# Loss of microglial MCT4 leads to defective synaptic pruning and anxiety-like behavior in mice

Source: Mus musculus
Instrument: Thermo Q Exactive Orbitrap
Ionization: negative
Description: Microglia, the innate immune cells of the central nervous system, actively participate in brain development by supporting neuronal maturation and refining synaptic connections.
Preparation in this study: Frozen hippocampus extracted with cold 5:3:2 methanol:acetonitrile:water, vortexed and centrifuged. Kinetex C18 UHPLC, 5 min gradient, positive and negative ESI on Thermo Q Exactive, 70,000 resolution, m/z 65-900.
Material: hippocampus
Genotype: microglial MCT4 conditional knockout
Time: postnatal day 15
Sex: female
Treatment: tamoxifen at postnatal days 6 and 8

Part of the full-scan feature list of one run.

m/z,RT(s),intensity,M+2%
218.958,105,1.0e4,-
213.934,105,8.2e3,-
242.985,105,1.7e4,-
249.077,106,7.1e4,-
271.940,106,7.1e4,-
119.961,106,5.2e4,-
497.167,106,5.0e4,-
173.117,106,4.2e4,-
161.936,106,2.7e4,-
485.990,106,2.1e4,-
199.918,106,1.7e4,-
153.922,106,1.4e4,-
498.991,106,1.2e4,-
514.022,106,1.2e4,-
304.958,106,1.1e4,-
117.054,106,1.1e4,-
219.851,106,1.0e4,-
190.967,106,1.0e4,-
82.039,106,5.8e4,-
241.144,106,5.8e4,-
229.144,106,5.7e4,-
158.911,106,4.7e4,-
157.068,106,4.7e4,-
310.029,106,4.3e4,-
237.974,106,4.0e4,-
187.133,106,3.8e4,-
147.920,106,3.4e4,-
76.968,106,3.3e4,-
275.929,106,2.9e4,-
144.922,106,2.8e4,-
504.945,106,2.6e4,-
112.986,106,2.6e4,-
489.931,106,2.5e4,-
490.929,106,2.5e4,-
503.947,106,2.4e4,-
518.960,106,2.3e4,-
344.995,106,2.2e4,-
164.926,106,2.1e4,-
100.932,106,2.1e4,-
471.975,106,2.1e4,-
93.000,106,2.0e4,-
297.013,106,1.8e4,-
470.960,106,1.8e4,-
261.914,106,1.7e4,-
484.976,106,1.7e4,-
227.128,106,1.6e4,-
178.942,106,1.6e4,-
501.004,106,1.6e4,-
500.006,106,1.6e4,-
472.973,106,1.6e4,-
419.978,106,1.5e4,-
491.926,106,1.5e4,-
103.930,106,1.4e4,-
185.081,106,1.4e4,-
488.933,106,1.3e4,-
457.959,106,1.3e4,-
159.083,106,1.3e4,-
502.949,106,1.2e4,-
211.929,106,1.1e4,-
210.931,106,9.9e3,-
487.986,106,9.6e3,-
237.116,106,9.6e3,-
221.085,106,9.6e3,-
324.044,107,1.0e5,-
357.013,107,9.3e4,-
241.057,107,4.4e4,-
199.133,107,4.2e4,-
383.051,107,4.1e4,-
160.910,107,3.7e4,-
369.035,107,3.6e4,-
175.079,107,3.5e4,-
239.093,107,3.5e4,-
343.997,107,3.3e4,-
197.903,107,2.8e4,-
323.030,107,2.5e4,-
161.063,107,2.3e4,-
397.066,107,2.2e4,-
408.990,107,2.2e4,-
471.958,107,2.0e4,-
485.974,107,1.9e4,-
127.039,107,1.9e4,-
337.045,107,1.7e4,-
331.972,107,1.7e4,-
517.962,107,1.6e4,-
400.969,107,1.5e4,-
177.094,107,1.4e4,-
298.011,107,1.4e4,-
185.154,107,1.3e4,-
307.052,107,1.3e4,-
155.070,107,1.1e4,-
223.100,107,4.3e4,-
130.040,107,8.9e3,-
315.181,107,2.5e4,-
288.083,107,1.3e4,-
127.075,107,1.0e4,-
76.968,108,5.8e4,-
113.059,108,9.9e3,-
134.951,108,9.5e3,-
255.160,108,6.5e3,-
343.139,108,1.0e5,-
301.041,108,9.9e4,-
363.060,108,9.6e4,-
267.072,108,6.9e4,-
240.160,108,6.5e4,-
444.142,108,6.4e4,-
357.155,108,6.4e4,-
146.024,108,4.1e4,-
445.137,108,3.5e4,-
359.010,108,3.4e4,-
281.088,108,3.0e4,-
409.988,108,2.9e4,-
518.069,108,2.6e4,-
503.108,108,2.4e4,-
209.085,108,2.1e4,-
436.988,108,1.7e4,-
517.071,108,1.4e4,-
367.031,108,1.3e4,-
346.049,108,1.2e4,-
134.955,108,1.1e4,-
278.051,108,1.1e4,-
353.031,108,1.0e4,-
120.940,108,8.6e3,-
125.059,108,7.9e3,-
128.052,108,7.4e3,-
241.107,108,7.3e3,-
141.054,108,7.1e3,-
377.076,109,4.3e4,-
223.045,109,1.7e4,-
276.058,109,1.5e4,-
71.271,109,1.1e4,-
74.775,109,9.5e3,-
243.160,109,7.3e4,-
295.137,109,1.7e4,-
125.899,109,1.7e4,-
201.112,109,1.5e4,-
227.165,109,1.2e4,-
131.070,109,8.2e3,-
185.117,110,5.7e4,-
329.233,110,1.4e4,-
321.080,110,1.1e4,-
227.201,110,7.7e3,-
118.925,110,4.0e4,-
283.137,110,3.7e4,-
379.018,110,1.6e4,-
302.073,110,9.6e4,-
76.968,110,4.5e4,-
152.967,110,4.3e4,-
222.065,110,3.6e4,-
285.066,110,3.1e4,-
151.039,110,2.9e4,-
242.073,110,2.6e4,-
307.065,110,2.6e4,-
276.053,110,2.5e4,-
285.070,110,2.5e4,-
135.044,110,2.0e4,-
478.293,110,1.8e4,-
163.078,110,1.6e4,-
269.175,110,1.5e4,-
339.002,110,1.5e4,-
243.071,110,1.5e4,-
215.092,110,1.2e4,-
180.033,110,1.2e4,-
425.129,110,1.2e4,-
102.955,110,1.1e4,-
147.945,110,1.0e4,-
139.075,110,9.9e3,-
279.048,110,9.3e3,-
243.078,110,9.3e3,-
273.134,110,8.7e3,-
489.146,110,8.4e3,-
284.194,110,7.1e3,-
375.042,110,6.7e3,-
349.073,110,5.2e3,-
123.901,111,9.2e4,-
359.065,111,8.3e4,10
225.061,111,4.1e4,-
313.114,111,4.0e4,-
119.034,111,3.6e4,-
309.153,111,3.4e4,-
125.899,111,3.3e4,-
162.099,111,2.2e4,-
126.904,111,1.7e4,-
105.959,111,1.6e4,-
177.091,111,1.5e4,-
127.896,111,1.5e4,-
251.112,111,1.5e4,-
182.988,111,1.2e4,-
554.346,111,1.2e4,-
199.170,111,1.1e4,-
538.315,111,1.0e4,-
170.027,111,9.9e3,-
149.993,111,9.3e3,-
154.946,111,8.6e3,-
169.876,111,7.5e3,-
153.923,111,7.3e3,-
331.139,111,6.7e3,-
158.126,111,6.6e3,-
199.097,111,6.6e3,-
315.145,111,5.8e3,-
295.086,111,7.0e4,-
